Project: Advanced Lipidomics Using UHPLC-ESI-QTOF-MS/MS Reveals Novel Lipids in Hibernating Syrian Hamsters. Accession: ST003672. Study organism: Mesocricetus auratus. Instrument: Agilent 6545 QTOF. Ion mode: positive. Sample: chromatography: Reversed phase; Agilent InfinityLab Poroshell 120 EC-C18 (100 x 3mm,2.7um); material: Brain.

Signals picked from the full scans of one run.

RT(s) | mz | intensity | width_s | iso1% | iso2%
388 | 575.503 | 6.5e2 | 17 | - | -
388 | 760.201 | 5.4e2 | 7 | - | -
388 | 494.566 | 1.1e3 | 19 | - | -
389 | 670.578 | 4.9e2 | 11 | - | -
389 | 600.470 | 7.1e2 | 103 | - | -
390 | 669.577 | 1.3e3 | 7 | - | -
390 | 757.477 | 6.0e2 | 6 | 73 | -
390 | 827.664 | 4.9e2 | 6 | - | -
391 | 164.128 | 7.3e2 | 8 | - | -
392 | 794.552 | 1.3e3 | 7 | 34 | -
392 | 955.489 | 6.3e2 | 7 | 60 | -
392 | 665.546 | 6.0e2 | 8 | - | -
392 | 730.538 | 4.5e2 | 18 | - | -
392 | 763.597 | 4.6e2 | 7 | - | -
393 | 110.096 | 1.4e3 | 22 | - | -
393 | 657.234 | 1.1e3 | 6 | - | -
393 | 842.591 | 6.8e2 | 5 | - | -
393 | 955.993 | 6.3e2 | 8 | 59 | -
394 | 395.305 | 4.6e2 | 10 | - | -
394 | 722.509 | 5.8e2 | 47 | - | -
395 | 683.461 | 8.2e2 | 7 | - | -
395 | 461.286 | 5.8e2 | 53 | - | -
395 | 549.487 | 1.7e3 | 5 | 42 | -
395 | 659.518 | 4.7e2 | 11 | - | -
395 | 663.453 | 4.6e2 | 23 | - | -
396 | 739.525 | 1.0e3 | 5 | 58 | -
397 | 777.584 | 4.5e2 | 6 | - | -
398 | 711.595 | 9.5e2 | 6 | 38 | -
398 | 852.524 | 1.9e3 | 6 | 56 | 19
398 | 101.107 | 6.8e2 | 12 | - | -
398 | 934.526 | 6.2e2 | 6 | 51 | -
398 | 695.593 | 6.1e2 | 10 | - | -
398 | 721.538 | 4.8e2 | 7 | - | -
399 | 213.009 | 5.0e2 | 26 | - | -
399 | 808.561 | 2.0e3 | 6 | 47 | 28
399 | 710.593 | 1.7e3 | 6 | - | -
399 | 383.330 | 7.8e2 | 7 | - | -
400 | 176.139 | 4.8e2 | 9 | - | -
400 | 276.144 | 7.1e2 | 129 | - | -
400 | 792.574 | 6.4e2 | 13 | - | -
400 | 182.164 | 4.6e2 | 4 | - | -
401 | 752.594 | 5.7e2 | 7 | - | -
401 | 802.595 | 1.6e3 | 8 | 54 | -
402 | 443.399 | 1.6e3 | 6 | 38 | -
402 | 367.335 | 6.7e2 | 7 | - | -
403 | 112.112 | 4.4e2 | 10 | - | -
403 | 685.572 | 6.9e2 | 20 | - | -
403 | 644.546 | 5.6e2 | 13 | - | -
404 | 827.600 | 4.8e2 | 4 | 67 | -
404 | 755.459 | 4.4e2 | 6 | - | -
404 | 599.503 | 6.4e2 | 6 | - | -
404 | 112.095 | 5.5e2 | 35 | - | -
405 | 711.496 | 7.9e2 | 5 | - | -
405 | 399.316 | 4.5e2 | 13 | - | -
405 | 733.478 | 8.0e2 | 4 | - | -
405 | 668.565 | 5.5e2 | 14 | - | -
407 | 527.435 | 5.0e2 | 105 | - | -
407 | 165.055 | 4.6e2 | 10 | - | -
408 | 148.097 | 2.0e3 | 146 | - | -
408 | 151.096 | 5.3e2 | 8 | - | -
409 | 551.503 | 1.1e3 | 6 | 32 | -
409 | 188.968 | 6.3e2 | 41 | - | -
409 | 766.537 | 5.8e2 | 15 | - | -
410 | 176.139 | 4.5e2 | 4 | - | -
410 | 692.522 | 6.5e2 | 6 | - | -
410 | 670.577 | 4.9e2 | 10 | - | -
411 | 182.165 | 5.1e2 | 4 | - | -
411 | 124.112 | 7.1e2 | 21 | - | -
411 | 230.957 | 4.5e2 | 20 | - | -
411 | 824.578 | 5.9e2 | 6 | - | -
412 | 733.549 | 8.0e2 | 8 | - | -
413 | 140.126 | 5.1e2 | 20 | - | -
414 | 340.393 | 4.7e2 | 25 | - | -
415 | 104.992 | 5.0e2 | 8 | - | -
415 | 704.522 | 1.7e3 | 6 | - | -
415 | 575.503 | 8.2e2 | 11 | 58 | -
416 | 709.477 | 5.8e2 | 7 | - | -
416 | 239.149 | 1.2e3 | 52 | - | -
416 | 705.525 | 7.5e2 | 7 | - | -
416 | 327.201 | 4.4e2 | 6 | - | -
417 | 745.550 | 1.3e3 | 7 | 59 | -
418 | 742.537 | 5.1e2 | 6 | - | -
419 | 391.350 | 4.8e2 | 7 | - | -
420 | 859.530 | 1.0e3 | 9 | 47 | -
420 | 782.532 | 5.9e2 | 6 | - | -
420 | 178.123 | 5.1e2 | 5 | - | -
420 | 651.535 | 5.0e2 | 5 | - | -
421 | 744.553 | 5.6e2 | 7 | - | -
421 | 300.202 | 5.6e2 | 24 | - | -
421 | 783.557 | 5.5e2 | 4 | - | -
421 | 881.511 | 5.1e2 | 10 | - | -
421 | 783.562 | 5.3e2 | 4 | - | -
421 | 734.552 | 5.0e2 | 3 | - | -
422 | 667.561 | 1.6e3 | 13 | - | -
422 | 520.333 | 5.5e2 | 35 | - | -
422 | 695.591 | 5.1e2 | 13 | - | -
424 | 772.549 | 7.1e2 | 10 | - | -
424 | 377.330 | 4.5e2 | 6 | - | -
424 | 804.610 | 7.9e2 | 14 | - | -
425 | 752.601 | 6.5e2 | 5 | - | -
425 | 802.596 | 5.9e2 | 7 | 63 | -
426 | 731.622 | 8.6e2 | 5 | - | -
426 | 112.095 | 4.9e2 | 22 | - | -
427 | 551.503 | 9.9e2 | 7 | 37 | -
427 | 492.476 | 4.8e2 | 5 | - | -
427 | 854.541 | 4.7e2 | 5 | - | -
428 | 730.618 | 1.4e3 | 7 | - | -
428 | 644.493 | 7.5e2 | 8 | - | -
428 | 568.541 | 1.9e3 | 6 | 47 | -
428 | 668.565 | 7.1e2 | 12 | - | -
428 | 385.378 | 6.0e2 | 17 | - | -
428 | 176.138 | 4.6e2 | 5 | - | -
428 | 399.317 | 4.4e2 | 7 | - | -
429 | 510.487 | 5.6e2 | 7 | - | -
429 | 704.521 | 4.6e2 | 8 | - | -
430 | 603.534 | 8.7e2 | 8 | 51 | -
430 | 642.593 | 5.9e2 | 19 | - | -
430 | 571.461 | 4.9e2 | 48 | - | -
430 | 148.954 | 4.7e2 | 3 | - | -
430 | 294.205 | 5.1e2 | 7 | - | -
431 | 445.377 | 4.6e2 | 4 | - | -
433 | 745.549 | 1.0e3 | 4 | 56 | -
433 | 668.565 | 4.8e2 | 4 | - | -
434 | 693.577 | 9.7e2 | 7 | - | -
434 | 653.581 | 6.6e2 | 4 | 57 | -
434 | 738.671 | 8.8e2 | 6 | 51 | -
434 | 713.568 | 6.7e2 | 7 | - | -
434 | 727.562 | 6.5e2 | 8 | - | -
434 | 500.379 | 5.7e2 | 126 | - | -
435 | 396.308 | 9.5e2 | 15 | - | -
435 | 761.628 | 8.5e2 | 4 | - | -
435 | 575.502 | 5.0e2 | 13 | - | -
435 | 711.586 | 4.7e2 | 5 | - | -
435 | 182.165 | 4.5e2 | 4 | - | -
435 | 904.590 | 9.1e2 | 5 | 63 | 37
435 | 945.616 | 7.9e2 | 3 | 40 | -
435 | 744.555 | 5.1e2 | 12 | - | -
436 | 776.578 | 1.2e3 | 9 | 51 | -
436 | 830.625 | 5.2e2 | 13 | - | -
436 | 931.528 | 1.8e3 | 6 | 56 | -
436 | 848.637 | 4.5e2 | 8 | - | -
436 | 767.553 | 6.2e2 | 9 | - | -
436 | 749.532 | 5.2e2 | 11 | 68 | -
436 | 718.537 | 5.2e2 | 13 | 58 | -
436 | 1013.531 | 5.1e2 | 6 | - | -
436 | 601.520 | 5.1e2 | 3 | - | -
437 | 793.496 | 8.6e2 | 7 | 54 | -
437 | 419.315 | 4.6e2 | 8 | - | -
437 | 447.346 | 4.5e2 | 9 | - | -
437 | 620.468 | 9.9e2 | 5 | 41 | -
437 | 692.522 | 8.6e2 | 5 | 46 | -
437 | 579.526 | 8.1e2 | 6 | - | -
437 | 793.576 | 4.5e2 | 11 | - | -
437 | 766.559 | 1.0e3 | 6 | - | -
437 | 563.504 | 4.6e2 | 5 | - | -
437 | 1119.474 | 4.5e2 | 6 | - | -
438 | 384.335 | 5.2e2 | 10 | - | -
438 | 106.966 | 7.4e2 | 6 | - | -
438 | 824.660 | 4.7e2 | 6 | - | -
438 | 973.515 | 4.5e2 | 7 | - | -
438 | 230.957 | 4.5e2 | 9 | - | -
438 | 772.566 | 7.5e2 | 9 | - | -
439 | 804.610 | 1.8e3 | 16 | 52 | -
439 | 902.647 | 1.1e3 | 12 | - | -
439 | 190.941 | 1.1e3 | 10 | - | -
439 | 381.315 | 8.1e2 | 8 | - | -
439 | 728.520 | 1.6e3 | 7 | 50 | -
439 | 383.330 | 1.3e3 | 9 | - | -
439 | 795.564 | 1.0e3 | 7 | 53 | -
439 | 385.346 | 8.8e2 | 8 | 37 | -
440 | 771.564 | 1.6e3 | 8 | - | -
440 | 878.602 | 5.3e2 | 8 | - | -
440 | 709.547 | 1.3e3 | 6 | - | -
440 | 367.336 | 1.2e3 | 8 | - | -
440 | 724.570 | 7.3e2 | 7 | - | -
440 | 756.553 | 5.9e2 | 15 | - | -
440 | 188.968 | 5.6e2 | 26 | - | -
440 | 531.407 | 5.0e2 | 14 | - | -
440 | 663.453 | 4.7e2 | 19 | - | -
440 | 730.537 | 8.8e2 | 6 | - | -
440 | 672.539 | 8.4e2 | 12 | - | -
440 | 754.538 | 8.2e2 | 5 | - | -
440 | 686.556 | 5.1e2 | 11 | - | -
441 | 544.457 | 1.1e3 | 10 | 38 | -
441 | 792.574 | 8.7e2 | 10 | - | -
441 | 658.526 | 5.6e2 | 10 | - | -
441 | 742.583 | 9.2e2 | 6 | 57 | -
441 | 800.635 | 6.6e2 | 9 | 53 | -
442 | 903.651 | 7.6e2 | 12 | 41 | -
442 | 424.340 | 7.4e2 | 16 | - | -
442 | 651.535 | 6.1e2 | 9 | - | -
443 | 694.564 | 7.3e2 | 6 | - | -
443 | 834.564 | 6.0e2 | 4 | - | -
443 | 164.923 | 5.2e2 | 7 | - | -
444 | 437.352 | 1.5e3 | 15 | - | -
444 | 711.588 | 4.6e2 | 8 | - | -
444 | 892.617 | 1.4e3 | 6 | 64 | -
444 | 700.571 | 1.0e3 | 9 | - | -
444 | 104.992 | 5.2e2 | 12 | - | -
444 | 894.598 | 9.3e2 | 7 | 55 | -
